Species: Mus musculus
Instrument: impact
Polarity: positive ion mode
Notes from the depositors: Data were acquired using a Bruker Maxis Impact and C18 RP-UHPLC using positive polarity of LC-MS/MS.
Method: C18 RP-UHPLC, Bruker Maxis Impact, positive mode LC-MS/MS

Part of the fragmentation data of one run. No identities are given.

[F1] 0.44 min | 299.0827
BEGIN PEAKS
136.063[1.000],
166.072[0.312],
152.056[0.292],
137.065[0.108],
169.036[0.083],
167.075[0.063],
110.071[0.063],
129.101[0.061],
165.056[0.044],
119.039[0.044],
84.082[0.040],
97.029[0.038],
149.042[0.037],
167.054[0.031]
END PEAKS

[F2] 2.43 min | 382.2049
BEGIN PEAKS
156.078[1.000],
129.103[0.896],
169.134[0.409],
110.072[0.404],
186.124[0.278],
197.129[0.250],
269.161[0.213],
84.084[0.185],
157.081[0.068],
130.105[0.066],
114.054[0.065],
251.150[0.065],
169.097[0.057],
70.067[0.052],
166.061[0.049],
310.214[0.047],
170.135[0.045],
198.130[0.044],
153.064[0.038],
270.164[0.035],
86.063[0.035],
378.213[0.035],
223.155[0.034],
120.084[0.032],
86.098[0.032],
141.103[0.031],
281.161[0.031],
111.075[0.031],
173.127[0.031]
END PEAKS

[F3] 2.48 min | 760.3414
BEGIN PEAKS
760.340[1.000],
213.087[0.692],
129.104[0.540],
185.093[0.505],
326.169[0.331],
377.204[0.265],
230.151[0.222],
249.109[0.216],
86.098[0.209],
454.229[0.208],
478.250[0.167],
751.829[0.130],
196.060[0.126],
183.150[0.121],
442.158[0.108],
607.288[0.102],
568.271[0.091],
308.160[0.084],
752.332[0.083],
686.817[0.079],
148.061[0.075],
214.091[0.075],
339.205[0.074],
343.199[0.072],
751.336[0.070],
736.337[0.066],
231.096[0.065],
702.830[0.065],
455.232[0.063],
669.318[0.062],
465.291[0.059],
211.142[0.058],
212.140[0.058],
703.330[0.058],
687.316[0.056],
269.164[0.055]
END PEAKS

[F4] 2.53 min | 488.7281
BEGIN PEAKS
120.081[1.000],
255.145[0.306],
343.209[0.232],
177.103[0.143],
458.236[0.117],
288.084[0.096],
272.171[0.091],
175.118[0.089],
276.134[0.081],
121.085[0.078],
256.148[0.059],
205.098[0.051],
344.211[0.046],
359.120[0.046],
191.120[0.044],
158.093[0.043],
129.067[0.039],
229.155[0.036],
219.114[0.034],
326.183[0.034],
244.093[0.033],
230.148[0.032],
140.084[0.030]
END PEAKS

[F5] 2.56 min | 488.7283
BEGIN PEAKS
120.082[1.000],
255.145[0.261],
343.210[0.225],
177.102[0.153],
458.237[0.138],
272.172[0.119],
121.085[0.116],
175.119[0.115],
288.082[0.103],
359.119[0.077],
191.118[0.067],
276.134[0.066],
129.067[0.062],
326.180[0.057],
205.096[0.049],
459.235[0.043],
140.082[0.041],
173.057[0.041],
244.093[0.038],
256.152[0.038],
344.210[0.035],
141.104[0.033],
231.057[0.032]
END PEAKS

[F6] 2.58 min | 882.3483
BEGIN PEAKS
476.200[1.000],
882.347[0.810],
227.102[0.286],
477.203[0.252],
407.154[0.204],
777.302[0.203],
648.248[0.165],
371.157[0.162],
284.125[0.137],
235.108[0.117],
690.268[0.104],
633.257[0.103],
458.189[0.102],
207.113[0.083],
199.109[0.077],
865.329[0.076],
459.189[0.065],
778.313[0.058],
634.233[0.056],
864.344[0.055],
379.142[0.055],
399.153[0.054],
504.210[0.053],
543.199[0.052],
544.197[0.051],
343.134[0.049],
759.284[0.045],
456.172[0.045],
320.128[0.044],
361.148[0.044],
342.127[0.043],
741.273[0.042],
478.205[0.041],
591.221[0.040],
880.408[0.040]
END PEAKS

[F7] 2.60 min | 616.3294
BEGIN PEAKS
540.003[1.000],
477.993[0.473],
558.015[0.449],
415.257[0.331],
211.145[0.328],
393.973[0.275],
299.134[0.227],
455.989[0.215],
413.980[0.188],
351.961[0.181],
228.133[0.173],
415.970[0.170],
281.127[0.167],
475.994[0.162],
183.150[0.159],
199.146[0.143],
331.948[0.117],
412.222[0.116],
171.150[0.115],
215.138[0.100],
299.208[0.093],
242.149[0.092],
327.207[0.084],
244.124[0.079],
302.139[0.079],
129.104[0.078],
371.971[0.077],
300.115[0.076],
291.942[0.075],
200.141[0.073],
243.135[0.073],
147.079[0.072],
143.120[0.068],
187.106[0.068]
END PEAKS

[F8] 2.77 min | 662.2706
BEGIN PEAKS
388.099[1.000],
273.072[0.814],
231.062[0.752],
158.045[0.601],
203.068[0.262],
473.184[0.250],
501.181[0.238],
86.098[0.201],
130.051[0.196],
389.103[0.147],
360.100[0.146],
342.095[0.134],
274.076[0.120],
370.090[0.112],
201.124[0.103],
88.041[0.099],
185.057[0.097],
324.088[0.093],
455.178[0.079],
622.030[0.078],
161.094[0.071],
316.152[0.063],
572.221[0.062],
232.064[0.059],
143.119[0.050],
159.048[0.049],
229.119[0.049],
502.185[0.045],
185.127[0.044],
390.107[0.044],
274.181[0.043],
298.136[0.043],
330.127[0.040],
659.353[0.040],
371.091[0.040],
155.083[0.039]
END PEAKS

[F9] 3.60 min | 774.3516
BEGIN PEAKS
388.099[1.000],
501.184[0.686],
572.220[0.434],
273.073[0.397],
231.061[0.372],
473.190[0.354],
389.101[0.223],
158.046[0.210],
502.185[0.185],
573.223[0.148],
86.098[0.130],
643.257[0.115],
360.106[0.095],
203.065[0.093],
474.197[0.087],
370.088[0.084],
203.138[0.078],
201.124[0.070],
143.082[0.065],
130.052[0.061],
342.093[0.060],
455.177[0.050],
274.177[0.048],
324.081[0.043],
88.041[0.043],
483.167[0.042],
574.224[0.041],
227.068[0.041],
274.076[0.041],
344.142[0.037],
361.112[0.035],
185.129[0.034],
115.088[0.031]
END PEAKS

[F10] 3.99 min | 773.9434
BEGIN PEAKS
480.278[1.000],
462.267[0.498],
126.023[0.313],
481.281[0.304],
337.253[0.172],
355.263[0.147],
463.271[0.145],
498.289[0.131],
482.280[0.097],
338.257[0.057],
464.270[0.045],
319.243[0.041],
356.267[0.041],
499.292[0.035],
450.268[0.030]
END PEAKS

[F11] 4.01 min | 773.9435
BEGIN PEAKS
480.278[1.000],
462.267[0.524],
126.023[0.367],
481.281[0.309],
337.253[0.210],
355.263[0.163],
463.271[0.158],
498.288[0.135],
482.280[0.093],
338.256[0.060],
319.243[0.058],
464.269[0.048],
356.266[0.047],
499.292[0.044],
208.065[0.033],
450.268[0.033],
159.117[0.032],
161.132[0.030]
END PEAKS

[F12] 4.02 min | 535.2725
BEGIN PEAKS
148.004[1.000],
126.023[0.509],
462.268[0.415],
502.259[0.330],
518.227[0.328],
337.253[0.320],
480.278[0.311],
355.264[0.259],
520.269[0.192],
484.250[0.152],
481.283[0.125],
161.134[0.122],
463.270[0.113],
413.264[0.112],
159.116[0.106],
338.255[0.097],
319.242[0.088],
519.228[0.088],
500.212[0.082],
395.259[0.082],
356.270[0.065],
147.115[0.058],
199.147[0.057],
314.143[0.054],
503.261[0.053],
309.255[0.050],
300.126[0.049],
208.062[0.046],
522.222[0.045],
327.267[0.039],
175.149[0.038],
213.162[0.037],
521.270[0.037],
241.159[0.036],
482.277[0.036],
464.270[0.032]
END PEAKS

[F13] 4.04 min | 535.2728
BEGIN PEAKS
148.004[1.000],
126.022[0.387],
480.278[0.268],
502.260[0.258],
462.269[0.231],
520.270[0.229],
337.255[0.223],
355.264[0.172],
413.264[0.106],
518.230[0.094],
463.270[0.090],
319.243[0.080],
460.253[0.080],
395.258[0.076],
484.248[0.074],
129.102[0.067],
338.255[0.065],
208.062[0.062],
159.117[0.061],
481.280[0.058],
503.268[0.055],
478.257[0.054],
356.262[0.051],
521.276[0.049],
211.148[0.046],
161.132[0.046],
173.130[0.044],
519.223[0.043],
335.240[0.042],
120.083[0.040],
175.114[0.039],
86.098[0.039],
461.254[0.038],
373.271[0.038],
302.139[0.037],
199.148[0.035]
END PEAKS

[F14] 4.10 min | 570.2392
BEGIN PEAKS
570.240[1.000],
552.232[0.136],
553.234[0.044],
568.212[0.021],
143.118[0.020],
532.187[0.017],
159.094[0.017],
534.210[0.014],
506.226[0.013],
136.078[0.012],
550.191[0.012],
270.182[0.012],
129.101[0.012],
554.284[0.011],
554.229[0.011],
335.236[0.011],
86.099[0.010],
536.267[0.010],
551.196[0.009],
199.108[0.009],
496.252[0.009],
553.197[0.009],
524.237[0.008]
END PEAKS

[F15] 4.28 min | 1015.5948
BEGIN PEAKS
462.268[1.000],
480.278[0.402],
463.271[0.292],
498.288[0.232],
337.254[0.125],
481.281[0.109],
464.274[0.098],
516.299[0.086],
499.291[0.080],
482.278[0.039],
338.257[0.032]
END PEAKS

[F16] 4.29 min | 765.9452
BEGIN PEAKS
462.267[1.000],
463.271[0.314],
480.278[0.235],
337.252[0.230],
464.276[0.123],
498.289[0.093],
481.280[0.074],
338.255[0.070],
319.242[0.051],
126.023[0.041],
227.141[0.038]
END PEAKS

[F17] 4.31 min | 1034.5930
BEGIN PEAKS
462.268[1.000],
480.278[0.476],
498.289[0.315],
463.271[0.297],
481.282[0.148],
516.300[0.116],
337.253[0.110],
499.292[0.101],
464.269[0.082],
1031.590[0.079],
1032.593[0.056],
482.279[0.039],
517.303[0.036],
338.256[0.031]
END PEAKS

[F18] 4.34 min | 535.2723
BEGIN PEAKS
462.268[1.000],
337.253[0.371],
463.270[0.291],
148.004[0.232],
500.214[0.173],
319.242[0.134],
484.249[0.131],
126.023[0.128],
413.266[0.114],
338.257[0.101],
480.279[0.098],
518.225[0.098],
464.269[0.089],
227.144[0.082],
395.257[0.080],
502.260[0.079],
208.064[0.076],
520.271[0.063],
501.219[0.057],
213.164[0.052],
209.133[0.048],
199.148[0.044],
320.244[0.039],
159.116[0.036],
519.230[0.034],
185.133[0.030]
END PEAKS

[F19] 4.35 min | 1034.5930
BEGIN PEAKS
462.268[1.000],
480.278[0.474],
498.289[0.305],
463.271[0.302],
481.281[0.148],
337.253[0.116],
516.299[0.112],
499.292[0.099],
464.269[0.083],
1031.589[0.071],
1032.594[0.051],
482.280[0.042],
517.302[0.036]
END PEAKS

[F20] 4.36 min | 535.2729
BEGIN PEAKS
462.267[1.000],
337.253[0.408],
148.004[0.266],
463.270[0.257],
484.248[0.157],
500.214[0.155],
518.225[0.121],
319.242[0.118],
502.258[0.109],
227.143[0.104],
338.256[0.100],
126.023[0.095],
464.270[0.090],
413.268[0.089],
395.257[0.089],
208.064[0.085],
480.277[0.071],
213.164[0.061],
520.269[0.060],
501.218[0.060],
209.133[0.044],
227.179[0.043],
519.226[0.037],
199.150[0.034],
241.197[0.032],
481.281[0.032],
485.252[0.031],
185.131[0.030]
END PEAKS

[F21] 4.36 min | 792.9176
BEGIN PEAKS
462.267[1.000],
500.215[0.336],
463.271[0.269],
480.278[0.238],
337.253[0.232],
554.247[0.135],
518.220[0.121],
501.218[0.093],
498.287[0.085],
464.270[0.081],
538.280[0.080],
338.254[0.067],
319.243[0.064],
481.280[0.061],
536.237[0.058],
227.143[0.043],
502.223[0.040],
555.249[0.039],
519.227[0.034],
520.268[0.034],
126.021[0.030]
END PEAKS

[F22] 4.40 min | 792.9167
BEGIN PEAKS
462.268[1.000],
463.271[0.276],
500.213[0.276],
337.254[0.262],
538.280[0.181],
480.274[0.146],
501.217[0.121],
554.243[0.108],
338.255[0.095],
518.226[0.095],
464.272[0.084],
481.281[0.064],
520.275[0.063],
498.284[0.060],
536.232[0.057],
319.243[0.049],
560.261[0.041],
484.251[0.040],
555.245[0.038],
539.280[0.037],
502.257[0.037],
244.128[0.036],
520.231[0.034],
499.289[0.033],
395.255[0.032],
502.213[0.031],
126.020[0.031],
352.156[0.031]
END PEAKS

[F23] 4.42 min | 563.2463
BEGIN PEAKS
560.262[1.000],
561.262[0.303],
524.244[0.134],
86.098[0.117],
120.079[0.105],
129.105[0.102],
110.071[0.093],
242.002[0.082],
507.233[0.082],
525.242[0.082],
338.255[0.079],
554.233[0.078],
555.248[0.065],
136.072[0.059],
318.227[0.057],
337.257[0.052]
END PEAKS

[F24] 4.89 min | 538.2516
BEGIN PEAKS
538.250[1.000],
520.240[0.148],
502.229[0.095],
521.241[0.046],
503.239[0.027],
522.242[0.016],
426.299[0.012],
120.080[0.008],
529.749[0.007],
504.222[0.007],
536.226[0.006],
343.266[0.006]
END PEAKS

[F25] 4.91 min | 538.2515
BEGIN PEAKS
538.250[1.000],
520.239[0.140],
502.228[0.104],
521.242[0.077],
503.233[0.043],
120.081[0.029],
129.102[0.023],
400.327[0.021]
END PEAKS

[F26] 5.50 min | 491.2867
BEGIN PEAKS
378.154[1.000],
243.086[0.564],
244.091[0.172],
379.152[0.165],
491.283[0.079],
257.105[0.053],
489.313[0.042],
427.314[0.036]
END PEAKS

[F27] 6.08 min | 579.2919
BEGIN PEAKS
155.011[1.000],
337.276[0.193],
263.234[0.169],
98.986[0.120],
81.071[0.095],
245.227[0.078],
317.066[0.077],
161.132[0.072],
109.102[0.068],
147.115[0.060],
153.130[0.060],
149.130[0.059],
479.189[0.058],
120.083[0.049]
END PEAKS

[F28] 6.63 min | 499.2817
BEGIN PEAKS
459.250[1.000],
475.213[0.467],
339.289[0.343],
184.074[0.246],
460.253[0.159],
195.001[0.152],
467.297[0.115],
476.215[0.098],
313.277[0.087],
340.287[0.084],
441.237[0.080],
379.282[0.073],
228.979[0.068],
493.221[0.068],
210.971[0.059],
339.228[0.055],
457.201[0.054],
136.932[0.050]
END PEAKS

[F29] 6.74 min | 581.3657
BEGIN PEAKS
581.365[1.000],
367.334[0.181],
385.345[0.068],
241.196[0.046],
155.012[0.045],
368.340[0.042],
201.164[0.035],
141.017[0.032]
END PEAKS

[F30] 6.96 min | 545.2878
BEGIN PEAKS
341.305[1.000],
477.231[0.642],
461.264[0.595],
495.239[0.344],
478.233[0.206],
207.998[0.197],
342.307[0.173],
443.254[0.147],
534.251[0.137],
462.269[0.102],
195.003[0.101],
459.217[0.088],
496.244[0.077],
155.010[0.068],
228.978[0.066],
173.021[0.060],
308.946[0.059],
364.972[0.057],
421.204[0.056],
326.956[0.052],
210.967[0.051],
354.300[0.051],
88.040[0.047],
154.941[0.047],
176.993[0.045],
120.966[0.043],
95.086[0.039],
343.315[0.039],
381.299[0.038],
172.953[0.036],
382.977[0.036],
136.931[0.035],
479.233[0.034],
270.931[0.033],
246.991[0.032],
535.257[0.031]
END PEAKS

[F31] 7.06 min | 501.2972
BEGIN PEAKS
461.264[1.000],
341.305[0.425],
477.230[0.406],
462.268[0.203],
495.241[0.146],
308.945[0.126],
195.003[0.106],
228.977[0.101],
364.975[0.099],
443.253[0.084],
478.233[0.082],
381.294[0.078],
120.968[0.071],
154.941[0.065],
342.309[0.061],
496.238[0.056],
459.218[0.051],
290.929[0.051],
136.932[0.049],
210.967[0.047],
172.952[0.046],
346.968[0.042],
326.952[0.042],
433.194[0.037],
359.245[0.036],
285.278[0.035],
415.186[0.035],
176.989[0.030]
END PEAKS

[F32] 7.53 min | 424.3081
BEGIN PEAKS
365.188[1.000],
281.136[0.982],
165.052[0.974]
END PEAKS

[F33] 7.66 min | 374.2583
BEGIN PEAKS
337.205[1.000],
149.013[0.440],
131.002[0.332],
319.193[0.274],
338.206[0.261],
167.024[0.151],
197.120[0.131],
355.215[0.107],
263.236[0.081],
206.126[0.076],
223.046[0.065],
81.070[0.054],
320.198[0.047],
339.206[0.043],
112.993[0.042],
245.229[0.040]
END PEAKS

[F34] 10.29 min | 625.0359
BEGIN PEAKS
622.029[1.000],
623.032[0.172],
540.006[0.111],
477.989[0.043],
558.016[0.040]
END PEAKS

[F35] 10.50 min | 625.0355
BEGIN PEAKS
622.029[1.000],
623.032[0.175],
540.006[0.117],
558.017[0.043],
477.990[0.042]
END PEAKS
